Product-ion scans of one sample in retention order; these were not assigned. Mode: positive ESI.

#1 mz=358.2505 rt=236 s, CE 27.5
peaks = [(318.9960, 154), (275.1417, 191), (241.0675, 158), (232.9089, 212), (222.8797, 412), (215.0837, 1000), (164.9208, 763), (149.0236, 665), (97.0085, 303), (97.0059, 180), (91.0549, 762)]

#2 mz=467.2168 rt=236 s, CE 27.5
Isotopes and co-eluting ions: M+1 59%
peaks = [(413.8138, 51), (409.2567, 165), (293.1735, 63), (271.1909, 73), (222.8790, 49), (219.1454, 43), (202.7758, 40), (105.9941, 42), (103.1313, 40), (97.0093, 43), (97.0065, 134), (82.9459, 41), (80.9486, 1000), (66.0126, 129), (66.0106, 316), (58.9170, 33), (50.9505, 34)]

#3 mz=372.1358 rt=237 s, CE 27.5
peaks = [(327.0790, 876), (301.3671, 438), (174.9924, 460), (151.1482, 423), (120.0036, 443), (107.9673, 515), (98.9848, 973), (97.0084, 1000), (97.0056, 778), (90.9774, 620), (82.9460, 449), (80.9486, 606), (75.0914, 406), (60.0280, 376)]

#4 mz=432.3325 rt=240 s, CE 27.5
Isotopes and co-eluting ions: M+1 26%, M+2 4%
peaks = [(290.9033, 137), (251.2551, 134), (216.8622, 139), (102.1267, 113), (101.0210, 122), (97.0060, 249), (83.0609, 101), (66.0048, 368), (66.0028, 1000), (57.0168, 100), (52.9006, 104)]

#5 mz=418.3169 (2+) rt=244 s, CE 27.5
peaks = [(754.6388, 125), (721.2820, 117), (394.1811, 116), (349.2973, 104), (317.4835, 104), (282.8362, 131), (271.1906, 205), (232.9079, 95), (222.8800, 168), (186.1663, 108), (181.5099, 99), (164.9209, 510), (150.9060, 98), (143.4244, 100), (128.9536, 100), (107.9673, 111), (97.0075, 292), (90.9773, 237), (89.5774, 96), (80.9487, 154), (66.1470, 172), (66.1453, 1000)]

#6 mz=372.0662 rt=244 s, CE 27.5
peaks = [(327.0784, 590), (177.0642, 382), (174.9923, 930), (160.9799, 442), (113.0099, 393), (107.9674, 498), (102.9910, 473), (98.9847, 799), (97.0062, 1000), (91.9225, 423), (90.9775, 572), (82.9456, 889)]

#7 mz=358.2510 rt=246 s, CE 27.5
peaks = [(302.1849, 127), (275.1422, 153), (271.1464, 114), (246.1210, 172), (237.0064, 112), (222.8795, 390), (215.0830, 606), (178.0950, 184), (177.0915, 129), (164.9207, 724), (159.0206, 209), (152.8300, 111), (149.0237, 333), (138.9922, 97), (121.0289, 156), (98.9940, 119), (97.0092, 158), (97.0063, 299), (91.0549, 1000), (90.9773, 106), (80.9484, 136), (66.0758, 972)]

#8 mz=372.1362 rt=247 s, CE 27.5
peaks = [(327.0786, 228), (285.6833, 100), (285.1747, 88), (269.8017, 104), (269.2688, 91), (174.9923, 183), (140.0961, 79), (107.9676, 114), (98.9847, 279), (97.0087, 273), (97.0055, 226), (92.9889, 93), (91.0579, 158), (90.9773, 207), (82.9455, 146), (80.0618, 95), (65.8887, 226), (65.8868, 1000)]

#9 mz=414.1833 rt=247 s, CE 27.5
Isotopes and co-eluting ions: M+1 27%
peaks = [(369.2337, 711), (368.2282, 453), (351.2240, 510), (327.0788, 889), (310.0461, 356), (290.9609, 340), (279.1821, 420), (237.2172, 317), (174.9398, 332), (149.1482, 318), (126.9726, 325), (102.1282, 729), (97.0066, 1000), (90.0193, 328), (88.1128, 498), (82.9456, 365), (80.9486, 542), (73.0199, 295), (71.9977, 326), (59.0561, 304)]

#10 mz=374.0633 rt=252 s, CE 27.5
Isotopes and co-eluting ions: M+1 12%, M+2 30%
peaks = [(361.2371, 136), (351.2622, 100), (345.9356, 144), (315.8506, 136), (301.1804, 1000), (245.1176, 601), (213.1859, 141), (191.9413, 97), (177.0913, 391), (121.0287, 226), (98.9848, 311), (97.0090, 190), (97.0058, 256), (90.9773, 187), (58.9777, 95), (50.9530, 107)]

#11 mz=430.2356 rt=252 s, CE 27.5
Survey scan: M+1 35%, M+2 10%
peaks = [(389.2093, 1000), (345.1114, 51), (341.1808, 49), (339.3456, 110), (311.2948, 471), (279.7679, 67), (264.0842, 56), (226.9519, 59), (210.2227, 60), (158.9642, 124), (156.1387, 65), (110.9845, 50), (107.9671, 55), (97.9170, 60), (97.0069, 179), (90.9772, 184), (80.9485, 224), (76.9115, 52), (76.0552, 53), (73.1004, 47)]

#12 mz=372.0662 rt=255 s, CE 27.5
peaks = [(358.3836, 129), (327.0787, 324), (201.8789, 116), (174.9925, 264), (107.9673, 116), (99.0690, 152), (98.9846, 295), (97.0065, 396), (91.0579, 165), (90.9772, 224), (82.9456, 189), (73.0476, 118), (66.0585, 247), (66.0565, 1000)]

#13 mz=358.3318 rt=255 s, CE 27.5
peaks = [(346.1526, 86), (275.1413, 196), (271.1461, 99), (232.9086, 201), (222.8795, 535), (215.0835, 545), (203.0784, 69), (164.9209, 1000), (149.0238, 336), (105.8612, 71), (97.0065, 230), (96.9225, 146), (91.0549, 724), (80.9487, 108), (73.0302, 74)]

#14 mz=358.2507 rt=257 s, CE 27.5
peaks = [(331.2025, 140), (275.1409, 215), (271.1460, 170), (222.8796, 455), (215.0836, 562), (208.8394, 99), (178.8667, 109), (169.9924, 106), (164.9209, 1000), (161.1153, 108), (159.0208, 256), (149.0235, 566), (148.9847, 102), (97.0090, 233), (97.0059, 264), (91.0549, 961), (90.9773, 152), (86.1201, 110), (83.0168, 106), (80.9485, 150)]

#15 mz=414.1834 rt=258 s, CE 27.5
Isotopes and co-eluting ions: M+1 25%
peaks = [(380.7599, 338), (369.1235, 341), (327.0785, 1000), (323.9037, 282), (135.9124, 260), (113.1476, 337), (102.1283, 753), (98.9489, 314), (97.0072, 898), (90.9773, 615), (88.1126, 301), (82.9455, 403), (80.9485, 634), (70.9021, 327), (52.0753, 259), (52.0588, 260)]

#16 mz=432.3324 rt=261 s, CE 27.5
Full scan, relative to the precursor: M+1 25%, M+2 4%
peaks = [(370.8399, 192), (359.1175, 184), (323.6522, 172), (306.8529, 390), (287.3242, 169), (275.8361, 202), (193.9590, 173), (181.8462, 182), (167.1718, 176), (164.9211, 568), (158.9645, 620), (140.1418, 160), (133.0863, 275), (126.9046, 175), (102.9985, 151), (97.0095, 206), (97.0066, 485), (90.9774, 1000), (89.0605, 304), (86.9451, 174), (82.9456, 409), (80.9486, 370)]

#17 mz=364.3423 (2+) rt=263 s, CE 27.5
peaks = [(694.8874, 52), (536.3737, 54), (306.8521, 270), (189.4442, 52), (180.8949, 74), (164.9209, 98), (158.9645, 79), (151.0968, 1000), (149.1175, 70), (133.0864, 125), (124.9757, 47), (107.0707, 69), (97.0065, 167), (90.9774, 334), (89.0603, 340), (87.8793, 51), (82.9456, 112), (80.9486, 130), (73.0292, 82), (71.0863, 60), (65.9228, 527), (57.0707, 146)]

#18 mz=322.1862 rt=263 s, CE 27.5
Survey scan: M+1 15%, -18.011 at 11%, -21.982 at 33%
peaks = [(313.1875, 270), (262.9669, 269), (187.0974, 619), (143.0709, 347), (103.1151, 258), (97.0061, 1000), (57.0708, 371)]

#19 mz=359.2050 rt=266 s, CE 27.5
peaks = [(232.9084, 152), (222.8795, 492), (212.0192, 46), (166.8451, 46), (164.9208, 1000), (97.0082, 79), (96.9224, 161), (91.0550, 58), (80.9485, 70), (59.0500, 40)]

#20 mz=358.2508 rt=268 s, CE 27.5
peaks = [(275.1418, 207), (274.0432, 110), (222.8791, 460), (215.0839, 454), (209.0812, 102), (164.9208, 812), (164.9149, 142), (149.0237, 391), (123.9445, 93), (116.1013, 99), (97.0063, 276), (91.0549, 991), (90.9773, 101), (88.0782, 95), (85.0443, 98), (82.9458, 107), (80.9352, 86), (73.9392, 82), (66.0782, 216), (66.0762, 1000), (62.0485, 89)]

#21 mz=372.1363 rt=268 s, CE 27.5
peaks = [(327.0783, 369), (178.0581, 133), (176.0141, 127), (174.9927, 423), (139.9351, 126), (107.9674, 299), (103.9606, 171), (98.9848, 571), (97.0091, 226), (97.0059, 322), (91.0580, 375), (90.9772, 286), (82.9456, 243), (74.8948, 130), (65.8896, 869), (65.8876, 1000), (63.9983, 148)]

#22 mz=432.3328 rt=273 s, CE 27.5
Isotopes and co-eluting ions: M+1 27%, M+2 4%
peaks = [(426.4689, 241), (377.9162, 228), (332.7231, 202), (317.8125, 229), (306.8525, 862), (299.9482, 203), (274.2301, 219), (267.9660, 218), (164.9211, 341), (158.9646, 751), (133.0863, 273), (119.0860, 232), (97.0068, 710), (90.9773, 1000), (90.8714, 212), (82.9456, 316), (80.9486, 479), (67.9337, 224)]

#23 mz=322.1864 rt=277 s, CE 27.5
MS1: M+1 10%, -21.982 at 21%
peaks = [(187.0972, 890), (157.0502, 661), (154.9697, 430), (107.0705, 412), (97.0083, 1000), (89.0606, 399), (84.9092, 361), (80.9487, 599)]

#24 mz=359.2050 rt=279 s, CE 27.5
peaks = [(344.0649, 51), (338.9288, 52), (263.1803, 50), (232.9082, 148), (222.8796, 497), (206.1691, 46), (197.9064, 55), (164.9209, 1000), (149.0243, 48), (113.1518, 54), (112.0814, 49), (97.0072, 170), (96.9224, 84), (84.9947, 47), (71.0347, 43), (56.0222, 43)]

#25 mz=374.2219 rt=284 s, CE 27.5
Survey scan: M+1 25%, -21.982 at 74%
peaks = [(374.2221, 1000), (174.9924, 42), (166.9135, 23), (164.9210, 27), (98.9848, 63), (97.0070, 76), (90.9773, 34), (66.0748, 234)]

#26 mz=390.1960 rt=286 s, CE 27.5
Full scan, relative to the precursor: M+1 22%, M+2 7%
peaks = [(323.3488, 127), (253.8160, 135), (230.2002, 125), (200.2540, 128), (123.8538, 116), (97.0077, 398), (90.9774, 142), (80.9486, 295), (66.0862, 343), (66.0843, 1000), (55.8987, 115)]

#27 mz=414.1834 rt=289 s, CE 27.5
peaks = [(327.0794, 141), (302.2100, 71), (302.1451, 1000), (301.1412, 559), (300.3419, 83), (292.8326, 80), (190.0192, 133), (189.0165, 331), (176.1103, 71), (172.0092, 126), (171.2062, 63), (171.0058, 244), (102.1284, 188), (98.1309, 70), (97.0072, 256), (90.9772, 141), (82.9456, 82), (80.9486, 91), (74.9903, 71), (58.0358, 62), (54.0101, 76)]

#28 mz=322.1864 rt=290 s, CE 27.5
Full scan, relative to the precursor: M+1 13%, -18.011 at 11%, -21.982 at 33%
peaks = [(286.0711, 312), (261.3201, 273), (187.0969, 561), (166.1220, 279), (155.0702, 329), (147.9984, 414), (129.1367, 312), (129.0555, 492), (107.9675, 417), (97.0093, 575), (97.0060, 1000), (93.8904, 255), (80.9485, 396)]

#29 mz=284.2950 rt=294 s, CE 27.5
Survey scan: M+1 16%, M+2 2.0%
peaks = [(284.2955, 1000), (249.1849, 8), (239.1494, 7), (212.1866, 5), (164.9209, 42), (160.9771, 6), (147.9984, 29), (133.0864, 7), (97.0086, 9), (97.0056, 9), (96.0893, 6), (90.9773, 15), (80.9486, 55)]

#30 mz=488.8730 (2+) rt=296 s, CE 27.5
peaks = [(624.7563, 56), (413.6016, 59), (335.2209, 50), (319.0257, 49), (294.8795, 82), (226.9519, 1000), (224.8766, 51), (217.1601, 50), (216.9230, 980), (158.9644, 592), (150.6919, 47), (144.1512, 45), (128.9540, 52), (106.9205, 44), (97.0081, 108), (90.9772, 436), (90.1613, 50), (80.9486, 493), (79.6725, 41), (76.9851, 44), (70.9496, 41), (68.3171, 47)]

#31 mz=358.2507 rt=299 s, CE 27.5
peaks = [(275.1415, 188), (235.0422, 119), (222.8799, 391), (217.1203, 109), (215.0839, 732), (164.9210, 691), (159.0210, 160), (149.0235, 556), (106.0450, 110), (105.9810, 109), (97.0068, 341), (91.0550, 1000), (90.9772, 131), (68.0011, 103)]

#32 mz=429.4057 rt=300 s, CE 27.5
peaks = [(349.2737, 135), (346.7588, 136), (338.3427, 1000), (321.3158, 341), (218.9210, 143), (107.9674, 313), (97.0069, 396), (91.0581, 194), (90.9772, 250), (80.9486, 386), (77.9586, 122), (53.0752, 130)]

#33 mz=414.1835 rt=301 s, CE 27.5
peaks = [(396.4750, 54), (369.1259, 73), (344.7769, 52), (327.0791, 77), (323.3467, 53), (302.1449, 1000), (301.1414, 486), (190.0191, 118), (189.0165, 258), (172.0093, 66), (171.0056, 181), (168.8446, 56), (163.8661, 62), (114.8929, 49), (102.1282, 119), (97.0094, 54), (97.0066, 203), (90.9773, 152), (82.9457, 101), (80.9486, 111), (67.9255, 49), (66.0122, 596)]

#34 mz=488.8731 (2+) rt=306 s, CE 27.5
peaks = [(880.5400, 53), (831.0792, 52), (412.5800, 51), (362.8671, 44), (313.2477, 42), (300.0767, 42), (289.0022, 49), (226.9518, 1000), (219.0674, 44), (216.9230, 993), (164.9211, 73), (158.9644, 519), (143.6414, 45), (142.1600, 44), (132.3926, 43), (126.4889, 44), (123.4982, 42), (97.0085, 114), (90.9773, 477), (89.0604, 62), (87.4784, 44), (80.9486, 405)]

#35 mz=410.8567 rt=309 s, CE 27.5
peaks = [(369.1257, 50), (355.2274, 1000), (327.0790, 130), (216.9232, 153), (206.8947, 36), (158.9646, 64), (97.0085, 26), (97.0056, 23), (90.9773, 133), (80.9486, 293)]

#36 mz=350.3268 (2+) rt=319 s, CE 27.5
peaks = [(657.3979, 53), (539.0098, 59), (513.6301, 53), (224.8764, 68), (222.8796, 100), (166.1854, 54), (164.9211, 182), (151.0968, 1000), (149.1175, 57), (133.0861, 104), (128.9538, 62), (107.0708, 54), (97.0076, 202), (90.9774, 58), (89.0604, 446), (87.0448, 68), (85.1019, 69), (80.9485, 109), (71.0863, 88), (66.0123, 216), (66.0103, 354), (57.0708, 61)]

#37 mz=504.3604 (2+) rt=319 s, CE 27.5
peaks = [(786.7574, 172), (577.3925, 169), (537.8115, 210), (529.1921, 157), (446.2946, 170), (410.0531, 165), (407.2339, 304), (403.2397, 792), (354.1772, 149), (347.1782, 1000), (300.8961, 724), (232.9081, 736), (164.9212, 275), (121.9250, 157), (118.8711, 149), (118.4051, 158), (113.1027, 157), (97.0078, 282), (96.9224, 443), (89.0602, 188), (86.8233, 160), (83.4551, 147)]

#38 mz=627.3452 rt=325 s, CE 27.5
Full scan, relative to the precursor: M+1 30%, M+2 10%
peaks = [(424.9653, 209), (411.8315, 257), (277.2729, 198), (257.1940, 241), (238.7458, 189), (231.1964, 203), (226.9523, 300), (218.9196, 316), (206.1768, 215), (164.9199, 227), (97.0069, 1000), (95.9349, 181), (94.0671, 214), (90.9774, 191), (89.1257, 167), (87.0853, 169), (82.9455, 227)]

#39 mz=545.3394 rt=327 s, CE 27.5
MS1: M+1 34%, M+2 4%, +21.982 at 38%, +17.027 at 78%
peaks = [(489.2765, 67), (479.2938, 74), (433.2141, 102), (423.2303, 281), (419.2359, 205), (367.1677, 60), (363.1725, 1000), (307.1099, 333), (251.0477, 80), (227.0471, 36), (97.0070, 80), (90.9773, 26), (57.0706, 33)]

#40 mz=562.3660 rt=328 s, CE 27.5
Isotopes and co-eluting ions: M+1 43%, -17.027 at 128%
peaks = [(489.2734, 261), (423.2305, 282), (419.2359, 763), (363.1724, 1000), (337.7519, 194), (314.2216, 192), (307.1106, 287), (300.8955, 232), (291.1988, 184), (290.8667, 321), (276.7878, 180), (271.8239, 155), (253.9547, 189), (232.9087, 462), (222.8799, 178), (102.1283, 258), (97.0070, 569), (62.9846, 165)]

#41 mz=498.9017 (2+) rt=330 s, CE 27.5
peaks = [(907.4144, 28), (717.0931, 28), (621.6429, 28), (602.1035, 27), (577.1839, 31), (431.1407, 26), (346.4239, 27), (327.7528, 25), (311.6237, 26), (263.9108, 26), (232.4283, 25), (226.9519, 1000), (214.3588, 26), (164.9208, 30), (158.9645, 624), (133.0862, 41), (128.9539, 32), (105.0704, 64), (97.0087, 55), (97.0057, 45), (90.9773, 361), (80.9485, 63)]

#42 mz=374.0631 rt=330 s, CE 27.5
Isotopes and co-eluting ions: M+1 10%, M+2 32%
peaks = [(220.9352, 151), (213.1854, 149), (174.9926, 262), (148.1333, 125), (121.8581, 125), (100.1296, 129), (98.9849, 262), (97.0091, 266), (97.0060, 368), (90.9775, 206), (88.0685, 102), (72.0663, 101), (66.0130, 1000), (66.0111, 455)]

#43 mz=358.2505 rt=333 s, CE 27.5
peaks = [(275.1411, 448), (271.1467, 321), (222.8797, 691), (215.0837, 1000), (164.9208, 886), (159.0211, 362), (149.0236, 563), (97.0062, 617), (96.9224, 304), (91.0548, 975), (84.0698, 162), (68.0370, 173)]

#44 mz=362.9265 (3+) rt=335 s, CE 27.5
peaks = [(311.1049, 23), (294.8795, 68), (251.0475, 154), (226.9519, 280), (195.1232, 27), (164.9210, 54), (158.9644, 1000), (149.0237, 53), (97.0084, 34), (90.9773, 872), (89.0604, 20), (80.9485, 44)]

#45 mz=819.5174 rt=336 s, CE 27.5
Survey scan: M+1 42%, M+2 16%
peaks = [(780.6285, 535), (716.8400, 517), (710.2073, 483), (688.8481, 509), (651.7518, 545), (586.9681, 498), (553.1875, 529), (542.9033, 552), (325.2941, 572), (231.1467, 517), (221.0662, 472), (216.9233, 687), (191.8811, 514), (184.9599, 526), (135.8763, 437), (97.0086, 1000), (75.9992, 412), (70.0816, 450), (63.0705, 460), (57.0160, 423)]

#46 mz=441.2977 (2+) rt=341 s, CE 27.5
peaks = [(595.0082, 24), (482.3239, 23), (459.7181, 24), (441.2984, 1000), (423.3273, 50), (398.7795, 24), (395.3315, 59), (339.2686, 28), (334.7284, 32), (315.1572, 69), (158.9644, 90), (137.8571, 25), (123.1172, 29), (102.0919, 32), (97.0077, 65), (91.8908, 26), (90.9774, 158), (89.0603, 21), (76.4693, 23), (71.5828, 22), (66.4177, 167), (66.4160, 24)]

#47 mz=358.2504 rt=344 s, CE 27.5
peaks = [(309.8523, 138), (275.1411, 369), (239.7310, 141), (235.9783, 125), (222.8797, 591), (215.0840, 660), (164.9210, 697), (159.0209, 174), (149.0238, 489), (148.9648, 115), (135.8282, 123), (97.0061, 402), (96.9224, 121), (91.0549, 1000), (84.9037, 129), (57.9663, 111)]

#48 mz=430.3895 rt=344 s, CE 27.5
peaks = [(311.2952, 69), (294.8780, 33), (254.2251, 22), (228.7787, 21), (226.9518, 628), (158.9643, 1000), (97.0078, 100), (90.9773, 821), (80.9486, 79), (60.0816, 589)]

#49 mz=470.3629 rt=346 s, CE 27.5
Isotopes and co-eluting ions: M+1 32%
peaks = [(425.3045, 421), (383.3443, 118), (379.3676, 127), (369.2429, 708), (351.2072, 107), (340.8292, 122), (324.0647, 110), (313.1801, 1000), (304.2262, 127), (257.1176, 403), (216.9234, 267), (205.1591, 172), (203.2081, 114), (202.1790, 135), (176.8586, 111), (149.0965, 213), (98.0826, 113), (97.0082, 539), (90.9772, 305), (82.9456, 183), (80.9486, 591), (57.0707, 814)]

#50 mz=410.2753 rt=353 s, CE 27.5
peaks = [(348.7564, 70), (299.1763, 68), (243.9654, 66), (216.9230, 480), (206.8942, 152), (158.9646, 229), (147.9984, 267), (97.0080, 168), (90.9773, 565), (89.0603, 108), (80.9485, 1000), (72.8858, 69)]

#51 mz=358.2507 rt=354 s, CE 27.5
peaks = [(275.1413, 311), (223.2626, 151), (222.8795, 494), (215.0835, 681), (211.1643, 155), (209.0817, 169), (203.7774, 145), (202.9181, 128), (196.0537, 126), (164.9209, 977), (159.0211, 273), (149.0237, 441), (97.0089, 288), (97.0057, 276), (96.9221, 214), (91.0550, 1000)]

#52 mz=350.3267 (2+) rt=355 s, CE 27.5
peaks = [(627.2186, 69), (581.6812, 65), (456.9828, 63), (302.6456, 66), (224.8755, 121), (222.8798, 145), (169.9668, 64), (164.9210, 260), (151.0968, 1000), (149.4109, 69), (133.0864, 134), (128.9541, 67), (107.0709, 125), (97.0086, 104), (97.0056, 133), (90.9772, 107), (89.0604, 501), (80.9485, 113), (71.0863, 72), (66.5317, 462), (66.5302, 109), (57.0708, 121)]

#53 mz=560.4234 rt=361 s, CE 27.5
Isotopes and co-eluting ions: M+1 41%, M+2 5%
peaks = [(414.1871, 24), (381.7329, 23), (102.1283, 1000), (97.0066, 64), (60.0816, 42)]

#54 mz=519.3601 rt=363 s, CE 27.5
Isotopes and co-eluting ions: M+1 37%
peaks = [(362.1940, 447), (338.3454, 442), (265.2484, 465), (181.9304, 394), (115.0554, 423), (103.9500, 497), (103.0628, 393), (97.0086, 1000), (97.0056, 722), (96.9750, 347), (94.9391, 378), (65.9974, 434), (61.0768, 567), (60.0817, 664), (53.9409, 387)]

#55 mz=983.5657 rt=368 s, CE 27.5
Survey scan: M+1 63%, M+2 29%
peaks = [(983.5574, 1000), (735.2802, 33), (622.9456, 32), (611.7658, 31), (485.2041, 33), (415.1359, 29), (283.8163, 29), (226.9514, 43), (186.9330, 35), (112.9890, 27), (97.0088, 57), (97.0056, 55), (90.9772, 58), (72.9297, 25), (72.1031, 29)]

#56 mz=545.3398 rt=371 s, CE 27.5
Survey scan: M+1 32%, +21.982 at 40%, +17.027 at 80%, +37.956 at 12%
peaks = [(489.2766, 67), (479.2937, 82), (475.2974, 20), (471.2635, 24), (433.2144, 81), (423.2304, 219), (419.2350, 189), (367.1681, 48), (363.1725, 1000), (307.1099, 289), (251.0468, 34), (227.0472, 24), (97.0069, 86), (57.0707, 34)]

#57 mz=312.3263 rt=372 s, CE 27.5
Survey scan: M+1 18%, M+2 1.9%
peaks = [(312.3266, 1000), (249.1857, 6), (172.2061, 8), (158.9643, 7), (128.9537, 5), (107.9673, 18), (98.9848, 18), (97.0077, 14), (91.0548, 17), (90.9773, 20), (74.0973, 17), (59.0499, 7), (57.0707, 6)]

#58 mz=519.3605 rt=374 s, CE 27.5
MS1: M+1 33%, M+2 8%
peaks = [(474.3630, 108), (440.1663, 104), (362.1934, 105), (173.0195, 94), (159.2026, 89), (131.1509, 83), (128.9537, 103), (116.8732, 87), (97.0072, 1000), (90.9527, 82), (83.9754, 107), (60.0816, 184)]

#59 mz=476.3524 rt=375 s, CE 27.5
peaks = [(476.3532, 362), (463.2982, 104), (459.3035, 44), (407.2353, 254), (403.2402, 246), (351.1730, 25), (347.1775, 1000), (291.1148, 189), (57.0706, 24)]

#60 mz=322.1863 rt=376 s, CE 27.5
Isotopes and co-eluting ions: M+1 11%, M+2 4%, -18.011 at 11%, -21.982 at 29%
peaks = [(299.0622, 687), (187.0967, 1000), (157.0496, 845), (107.9673, 397), (97.0092, 346), (97.0066, 577), (89.0605, 409), (80.9485, 534), (65.9496, 309), (57.0707, 370)]

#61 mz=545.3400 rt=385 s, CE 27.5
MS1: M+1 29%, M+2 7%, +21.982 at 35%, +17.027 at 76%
peaks = [(489.2765, 66), (479.2928, 94), (433.2156, 89), (423.2308, 193), (419.2354, 211), (367.1680, 40), (363.1725, 1000), (307.1100, 351), (303.0782, 26), (251.0475, 59), (158.9642, 31), (149.1446, 23), (144.9272, 20), (129.1366, 24), (113.0662, 23), (97.0083, 65), (90.9773, 46), (82.9304, 20), (57.0707, 49)]

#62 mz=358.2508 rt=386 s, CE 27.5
peaks = [(331.2972, 107), (275.1413, 248), (271.1466, 208), (232.9085, 119), (222.8798, 171), (215.0836, 638), (164.9207, 615), (155.1514, 98), (149.0239, 391), (115.1172, 93), (102.0286, 97), (97.0094, 206), (97.0059, 311), (91.0549, 1000), (90.9773, 135), (69.8902, 78), (66.0275, 202), (66.0256, 914), (64.0369, 89), (64.0354, 98)]

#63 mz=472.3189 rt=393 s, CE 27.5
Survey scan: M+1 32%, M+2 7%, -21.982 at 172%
peaks = [(472.3196, 1000), (409.9899, 12), (404.3875, 12), (381.3415, 13), (362.8680, 13), (275.9939, 11), (267.8128, 14), (256.8378, 11), (231.8029, 12), (207.8144, 13), (203.0708, 20), (185.1326, 12), (178.1832, 11), (114.9613, 13), (102.1282, 17), (97.0086, 23), (90.9773, 12), (82.9455, 19), (80.9486, 44), (77.0587, 13), (68.9566, 12)]

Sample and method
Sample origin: Homo sapiens
MS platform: Thermo Q Exactive Orbitrap
Sample: extract: hexane phase; method: hexane phase; reversed phase C18; positive mode; time: day 12; strain: TERT-hWA; treatment: adipogenic differentiation cocktail; material: Adipocyte spheroids
Data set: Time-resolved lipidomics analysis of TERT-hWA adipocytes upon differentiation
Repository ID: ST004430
